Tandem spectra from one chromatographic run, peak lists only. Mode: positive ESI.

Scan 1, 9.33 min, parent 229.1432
{"ms2": [[211.1280, 100], [201.0356, 5], [197.0398, 6], [193.1324, 13], [187.1324, 6], [185.1126, 3], [147.0795, 42], [141.1392, 5], [129.0878, 33], [111.0601, 7]]}

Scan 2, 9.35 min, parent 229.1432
{"ms2": [[211.1318, 100], [201.0270, 6], [197.0162, 7], [193.1081, 13], [187.1825, 6], [147.0800, 37], [129.0905, 32], [111.0788, 6], [88.0957, 4], [83.1118, 5]]}

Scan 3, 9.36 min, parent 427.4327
{"ms2": [[396.0285, 93], [395.3982, 100], [393.8669, 2]]}

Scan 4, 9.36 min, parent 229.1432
{"ms2": [[211.1277, 100], [201.0581, 5], [197.1656, 4], [193.1595, 11], [187.2115, 5], [147.0423, 37], [141.1122, 4], [129.0641, 32], [111.0839, 5], [88.1120, 4]]}

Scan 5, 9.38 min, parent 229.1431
{"ms2": [[211.1190, 100], [201.0995, 7], [197.1320, 6], [193.0779, 12], [187.0783, 5], [183.0565, 3], [147.0792, 39], [141.0582, 4], [129.0533, 33], [83.0976, 5]]}

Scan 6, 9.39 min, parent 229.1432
{"ms2": [[211.1195, 100], [201.0742, 9], [197.0281, 6], [193.0926, 11], [187.1146, 5], [186.0638, 3], [147.0813, 42], [141.1001, 5], [129.0625, 32], [111.1192, 7]]}

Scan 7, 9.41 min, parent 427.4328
{"ms2": [[413.4377, 8], [396.0446, 65], [395.4370, 63], [394.1719, 9], [339.6974, 100]]}

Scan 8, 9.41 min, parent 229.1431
{"ms2": [[211.0742, 100], [200.9921, 11], [196.9343, 6], [193.0863, 15], [187.0991, 5], [147.0946, 40], [141.1029, 4], [129.0341, 36], [111.0518, 7], [88.0912, 4]]}

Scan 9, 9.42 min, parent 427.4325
{"ms2": [[413.4246, 5], [395.7087, 100], [394.9180, 14], [357.4427, 4]]}

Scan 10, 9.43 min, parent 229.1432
{"ms2": [[211.1181, 100], [200.9716, 13], [197.0229, 5], [193.1167, 13], [187.1051, 5], [147.0443, 39], [129.0461, 30], [111.0785, 6], [88.1145, 4], [83.0836, 4]]}

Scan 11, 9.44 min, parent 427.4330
{"ms2": [[413.4453, 7], [396.1142, 38], [395.4651, 94], [393.9435, 5], [339.7131, 100], [338.9305, 4]]}

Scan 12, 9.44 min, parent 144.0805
{"ms2": [[127.0718, 55], [126.0813, 64], [116.0763, 51], [115.0412, 30], [112.0388, 100], [102.0443, 21], [100.9778, 81], [100.0038, 35], [98.1019, 63], [84.0620, 51]]}

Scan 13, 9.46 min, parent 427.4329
{"ms2": [[413.4599, 8], [396.0331, 58], [395.3676, 69], [393.9977, 4], [339.7255, 100], [338.9377, 4]]}

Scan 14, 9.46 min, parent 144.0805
{"ms2": [[127.0581, 49], [126.0657, 46], [117.0795, 16], [116.1075, 46], [115.0824, 11], [112.0821, 100], [102.0717, 12], [100.9929, 74], [100.1029, 24], [98.1021, 46]]}

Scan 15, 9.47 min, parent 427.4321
{"ms2": [[415.4786, 4], [413.4459, 100], [393.3489, 5], [381.2925, 12], [358.1913, 4], [357.4097, 64], [338.1245, 8], [285.3167, 4], [271.1534, 11], [269.1639, 5]]}

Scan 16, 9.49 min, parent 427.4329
{"ms2": [[413.4019, 10], [396.0244, 83], [395.3636, 98], [393.6926, 2], [339.6876, 100], [338.8976, 4], [271.2166, 2]]}

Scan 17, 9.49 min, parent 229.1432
{"ms2": [[211.1549, 100], [201.0221, 20], [197.0737, 6], [193.1483, 13], [187.1647, 5], [186.2169, 5], [147.0885, 38], [129.0982, 29], [111.1023, 7], [83.1062, 4]]}

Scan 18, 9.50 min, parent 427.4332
{"ms2": [[413.4420, 7], [395.7047, 100], [339.7204, 94], [271.2126, 2]]}

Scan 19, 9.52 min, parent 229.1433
{"ms2": [[211.1263, 100], [200.9885, 15], [197.0156, 6], [193.0456, 11], [187.0793, 5], [147.0148, 39], [141.0901, 5], [129.0498, 34], [111.0410, 7], [83.0947, 5]]}

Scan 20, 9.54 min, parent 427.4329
{"ms2": [[413.3964, 8], [396.1064, 30], [395.4142, 88], [357.4240, 7], [339.6679, 100]]}

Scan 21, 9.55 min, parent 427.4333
{"ms2": [[396.0252, 66], [395.3602, 78], [339.7299, 100], [338.9164, 4], [271.1940, 2]]}

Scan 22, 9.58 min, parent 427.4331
{"ms2": [[413.4054, 9], [395.9967, 59], [395.3949, 47], [339.6812, 100], [271.1828, 2]]}

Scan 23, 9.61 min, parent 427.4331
{"ms2": [[413.4931, 7], [395.7216, 100], [339.7204, 94]]}

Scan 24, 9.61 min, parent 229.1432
{"ms2": [[211.1230, 100], [201.0356, 7], [197.0625, 7], [193.1011, 11], [187.1400, 4], [185.0794, 4], [147.0658, 44], [129.0585, 34], [111.0637, 6], [88.1073, 5]]}

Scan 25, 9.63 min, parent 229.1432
{"ms2": [[211.0473, 100], [201.0050, 7], [197.0540, 8], [193.0976, 12], [183.0085, 4], [147.0265, 40], [141.1619, 4], [129.0572, 36], [111.0700, 6], [83.0841, 4]]}

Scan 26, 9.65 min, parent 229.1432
{"ms2": [[211.1050, 100], [201.0178, 6], [197.0418, 6], [193.1261, 12], [187.1128, 4], [185.0555, 4], [183.0421, 4], [147.0795, 40], [129.0613, 32], [111.0920, 7]]}

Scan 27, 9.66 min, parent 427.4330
{"ms2": [[413.4065, 8], [396.1223, 34], [395.4491, 83], [339.6916, 100], [271.1823, 2]]}

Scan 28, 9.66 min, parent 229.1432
{"ms2": [[211.1406, 100], [201.0190, 5], [197.0573, 6], [193.1345, 13], [185.0822, 4], [181.1285, 7], [147.0763, 35], [129.0891, 32], [111.0705, 6], [88.1112, 4]]}

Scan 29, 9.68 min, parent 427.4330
{"ms2": [[413.4103, 9], [396.1342, 37], [395.4251, 85], [339.7756, 100], [338.8889, 4], [271.2193, 2]]}

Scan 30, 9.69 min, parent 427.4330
{"ms2": [[413.4082, 18], [396.1223, 66], [394.4843, 18], [381.2864, 3], [357.4435, 16], [340.0318, 100], [271.2010, 4]]}

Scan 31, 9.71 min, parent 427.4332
{"ms2": [[413.3759, 9], [395.7023, 100], [340.0282, 46], [339.4173, 51], [271.1883, 2]]}

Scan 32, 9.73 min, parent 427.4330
{"ms2": [[413.4286, 18], [396.1332, 64], [381.2759, 2], [340.0386, 93], [339.4192, 100], [271.1958, 3]]}

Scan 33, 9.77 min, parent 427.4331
{"ms2": [[413.4461, 10], [395.7272, 100], [394.8032, 19], [357.4134, 8], [340.0248, 48], [339.4190, 56]]}

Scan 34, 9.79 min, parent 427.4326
{"ms2": [[413.3899, 14], [396.0729, 56], [395.4496, 100], [394.4746, 17], [357.4397, 14], [340.1263, 47]]}

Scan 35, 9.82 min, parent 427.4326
{"ms2": [[413.4257, 8], [396.1158, 35], [395.4428, 87], [339.7323, 100]]}

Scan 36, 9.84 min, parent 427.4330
{"ms2": [[413.4490, 7], [396.1096, 31], [395.4317, 87], [357.4125, 7], [339.6798, 100]]}

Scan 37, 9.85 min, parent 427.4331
{"ms2": [[413.4783, 12], [395.6973, 100], [340.2135, 44]]}

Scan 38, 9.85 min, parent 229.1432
{"ms2": [[211.1248, 100], [201.0494, 6], [197.0860, 9], [193.1341, 12], [183.0927, 4], [147.0789, 38], [141.0936, 5], [129.1006, 33], [111.1093, 7], [88.1146, 5]]}

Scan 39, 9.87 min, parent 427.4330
{"ms2": [[413.3793, 9], [395.9928, 59], [395.2376, 60], [339.7500, 100], [338.7664, 3]]}

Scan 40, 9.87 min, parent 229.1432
{"ms2": [[211.1351, 100], [201.0529, 4], [197.0495, 6], [193.1468, 11], [187.1517, 3], [183.0411, 4], [147.1073, 38], [141.1307, 4], [129.0991, 30], [111.0991, 6]]}

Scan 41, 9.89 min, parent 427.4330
{"ms2": [[413.4298, 20], [396.0009, 100], [395.3790, 85], [340.1448, 63], [338.7717, 8], [271.2036, 3]]}

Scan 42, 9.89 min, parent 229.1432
{"ms2": [[211.1173, 100], [201.0555, 4], [197.0528, 7], [193.1045, 12], [185.0740, 4], [183.0970, 4], [147.0801, 42], [129.0622, 35], [111.0857, 6], [88.1203, 5]]}

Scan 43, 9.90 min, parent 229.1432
{"ms2": [[211.1305, 100], [197.0752, 6], [193.1179, 11], [185.0749, 5], [183.0520, 5], [147.0609, 40], [141.1314, 4], [129.0748, 34], [111.0799, 6], [83.0410, 4]]}

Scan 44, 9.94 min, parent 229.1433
{"ms2": [[211.0948, 100], [197.0468, 6], [193.0752, 10], [185.0550, 4], [147.0877, 37], [141.0857, 5], [129.0623, 31], [111.0890, 7], [88.0925, 5], [83.0948, 4]]}

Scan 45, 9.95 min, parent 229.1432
{"ms2": [[211.1360, 100], [197.0886, 7], [193.1249, 13], [187.1120, 6], [185.0556, 5], [183.0501, 4], [147.0837, 39], [141.1268, 5], [129.0848, 36], [111.0889, 6]]}

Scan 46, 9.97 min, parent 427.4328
{"ms2": [[413.4867, 12], [396.1918, 32], [395.4553, 100], [340.1909, 32]]}

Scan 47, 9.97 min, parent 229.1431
{"ms2": [[211.1257, 100], [201.0966, 4], [197.0327, 8], [193.1122, 12], [185.0153, 5], [183.0987, 3], [147.0663, 39], [141.1188, 4], [129.0563, 31], [111.0701, 6]]}

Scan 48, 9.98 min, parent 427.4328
{"ms2": [[413.3769, 8], [396.1221, 37], [395.4431, 88], [357.4387, 7], [339.7401, 100], [338.8808, 4]]}

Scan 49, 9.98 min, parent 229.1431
{"ms2": [[211.1611, 100], [201.1452, 5], [197.0677, 7], [193.1272, 12], [187.1570, 4], [185.0519, 5], [147.1113, 40], [129.1113, 31], [111.0863, 5], [88.1099, 5]]}

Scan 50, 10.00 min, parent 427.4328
{"ms2": [[413.4572, 9], [396.0210, 87], [395.3771, 100]]}

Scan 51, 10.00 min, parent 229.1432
{"ms2": [[211.1746, 100], [201.0754, 4], [197.0849, 8], [193.1219, 11], [187.1397, 4], [185.0646, 5], [147.1073, 43], [141.1716, 4], [129.1016, 33], [111.0783, 5]]}

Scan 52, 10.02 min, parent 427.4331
{"ms2": [[413.4017, 8], [395.7477, 100], [394.6655, 11], [339.7343, 97]]}

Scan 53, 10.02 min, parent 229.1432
{"ms2": [[211.1338, 100], [201.0679, 4], [197.0613, 7], [193.0888, 11], [187.1487, 4], [185.0466, 3], [147.0616, 39], [141.1229, 4], [129.0678, 33], [111.0682, 5]]}

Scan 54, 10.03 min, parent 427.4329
{"ms2": [[413.4179, 8], [396.1278, 34], [395.4389, 80], [339.7393, 100]]}

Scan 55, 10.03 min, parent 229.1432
{"ms2": [[211.1279, 100], [201.0462, 5], [197.0555, 7], [193.0799, 10], [147.0813, 37], [141.1084, 4], [129.0481, 31], [111.0658, 5], [88.0679, 4], [83.0834, 4]]}

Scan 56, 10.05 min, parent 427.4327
{"ms2": [[413.4648, 8], [396.1824, 30], [339.7880, 100], [338.8740, 3]]}

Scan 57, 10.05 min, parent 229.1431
{"ms2": [[211.1416, 100], [201.0210, 7], [197.0665, 7], [193.1218, 12], [187.0997, 6], [147.0439, 38], [141.1379, 5], [129.0805, 31], [111.0853, 6], [88.1063, 6]]}

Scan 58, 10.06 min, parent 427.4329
{"ms2": [[413.4351, 8], [396.1212, 37], [395.4463, 88], [339.7443, 100], [338.8920, 4]]}

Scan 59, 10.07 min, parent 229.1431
{"ms2": [[211.1249, 100], [201.0341, 6], [197.0872, 9], [193.1083, 11], [187.1295, 8], [185.0612, 4], [147.0579, 40], [141.0920, 4], [129.0876, 31], [111.0839, 6]]}

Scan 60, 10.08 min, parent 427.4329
{"ms2": [[413.3911, 12], [395.6897, 100], [340.1784, 38]]}

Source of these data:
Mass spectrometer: LTQ Orbitrap Velos (Thermo Scientific)
Preparation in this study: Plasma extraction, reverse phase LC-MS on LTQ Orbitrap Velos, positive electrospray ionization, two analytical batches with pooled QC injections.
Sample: run type: pooled QC
Study: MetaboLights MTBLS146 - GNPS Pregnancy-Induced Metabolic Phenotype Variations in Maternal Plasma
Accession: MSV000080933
